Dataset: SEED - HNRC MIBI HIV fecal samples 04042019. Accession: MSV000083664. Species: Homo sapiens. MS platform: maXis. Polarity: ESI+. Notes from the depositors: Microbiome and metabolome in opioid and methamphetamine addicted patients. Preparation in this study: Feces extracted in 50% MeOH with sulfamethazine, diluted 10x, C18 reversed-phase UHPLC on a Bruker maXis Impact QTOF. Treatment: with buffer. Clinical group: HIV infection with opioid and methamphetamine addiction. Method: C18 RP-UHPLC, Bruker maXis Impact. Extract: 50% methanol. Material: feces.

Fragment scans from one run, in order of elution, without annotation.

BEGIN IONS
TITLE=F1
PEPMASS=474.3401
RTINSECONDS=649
90.9791 6
208.0434 15
471.3340 7
472.4874 5
474.3405 100
END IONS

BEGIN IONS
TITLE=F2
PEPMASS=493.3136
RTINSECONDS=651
90.9762 4
158.9636 2
187.0405 2
213.0258 2
226.9495 2
490.3647 12
491.2892 3
491.3684 6
493.3120 100
END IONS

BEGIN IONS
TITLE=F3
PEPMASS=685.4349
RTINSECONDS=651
685.4355 100
END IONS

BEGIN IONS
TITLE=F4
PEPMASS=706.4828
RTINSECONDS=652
218.9151 1
226.9529 2
495.2653 2
551.3312 5
552.3226 1
607.3937 4
608.4130 2
663.4550 2
687.4709 1
706.4832 100
END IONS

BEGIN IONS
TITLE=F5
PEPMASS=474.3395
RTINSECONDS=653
80.9516 1
208.0438 16
209.0493 8
210.0571 2
471.3308 2
472.3325 1
474.3404 100
END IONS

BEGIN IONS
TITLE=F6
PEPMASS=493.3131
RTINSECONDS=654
90.9777 6
381.8073 2
490.3700 35
491.2969 2
491.3749 21
493.3127 100
END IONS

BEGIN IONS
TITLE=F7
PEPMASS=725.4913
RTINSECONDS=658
147.0102 3
190.9023 3
216.9232 5
226.9496 5
460.3212 5
685.4379 100
686.4416 50
687.4418 15
706.4680 4
725.4955 44
END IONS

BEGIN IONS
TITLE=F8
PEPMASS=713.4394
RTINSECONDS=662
117.0912 4
216.9227 9
226.9526 7
438.2906 4
642.5143 6
713.4455 100
END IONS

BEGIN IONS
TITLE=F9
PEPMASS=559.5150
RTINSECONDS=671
90.9790 7
129.9882 5
158.9635 17
559.5177 100
END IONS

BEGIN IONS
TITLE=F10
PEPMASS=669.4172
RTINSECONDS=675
90.9796 3
158.9626 3
226.9533 3
669.4197 100
END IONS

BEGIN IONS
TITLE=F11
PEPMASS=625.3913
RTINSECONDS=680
455.9896 3
475.9901 4
477.9934 4
540.0077 15
541.0095 2
558.0163 3
559.5173 3
622.0276 100
623.0312 22
625.3903 40
END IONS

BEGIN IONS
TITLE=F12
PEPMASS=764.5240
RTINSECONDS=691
101.0745 3
438.2916 3
496.3246 4
744.8419 5
745.1862 6
764.5210 100
END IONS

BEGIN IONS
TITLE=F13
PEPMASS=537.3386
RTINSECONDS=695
281.2977 4
282.2797 28
283.2827 5
299.3088 7
300.3129 2
537.3410 100
END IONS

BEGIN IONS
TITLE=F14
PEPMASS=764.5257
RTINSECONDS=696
226.9505 2
438.2872 2
467.8124 1
496.3257 2
496.8410 2
525.3536 2
764.5234 100
END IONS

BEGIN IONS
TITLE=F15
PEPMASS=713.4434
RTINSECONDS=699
713.3448 4
713.4426 100
END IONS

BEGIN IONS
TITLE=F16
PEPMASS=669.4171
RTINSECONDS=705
666.4462 4
669.4183 100
END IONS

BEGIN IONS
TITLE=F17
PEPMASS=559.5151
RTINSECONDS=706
158.9741 4
559.5182 100
END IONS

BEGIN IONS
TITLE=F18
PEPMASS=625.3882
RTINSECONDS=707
393.9710 3
415.9771 3
475.9959 4
477.9854 6
540.0085 13
541.0053 3
558.0140 4
622.0280 100
623.0325 31
625.3909 61
END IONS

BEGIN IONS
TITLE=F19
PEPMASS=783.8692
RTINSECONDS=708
781.1856 5
783.8679 100
END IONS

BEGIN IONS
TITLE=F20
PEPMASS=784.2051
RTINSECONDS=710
713.4576 7
714.4589 4
781.2010 4
782.1950 7
784.2046 100
END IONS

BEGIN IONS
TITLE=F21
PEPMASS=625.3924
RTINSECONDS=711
393.9715 4
413.9782 2
415.9691 3
455.9869 3
477.9854 6
540.0062 14
558.0159 3
622.0293 100
623.0305 25
625.3922 55
END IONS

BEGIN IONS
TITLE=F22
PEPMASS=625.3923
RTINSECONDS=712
331.9501 2
393.9695 2
455.9938 3
475.9901 4
477.9898 8
540.0085 13
558.0197 4
622.0275 100
623.0288 28
625.3919 58
END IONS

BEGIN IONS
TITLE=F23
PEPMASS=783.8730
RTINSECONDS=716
781.1880 3
782.1906 2
783.8725 100
END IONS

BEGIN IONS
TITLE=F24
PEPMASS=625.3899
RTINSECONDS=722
331.9535 3
393.9694 3
413.9803 3
455.9859 3
477.9900 5
540.0064 15
558.0194 4
622.0283 100
623.0316 30
625.3918 39
END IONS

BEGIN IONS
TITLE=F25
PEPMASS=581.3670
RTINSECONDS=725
80.9494 3
107.9670 4
158.9652 6
184.8879 7
216.9223 5
581.3657 100
END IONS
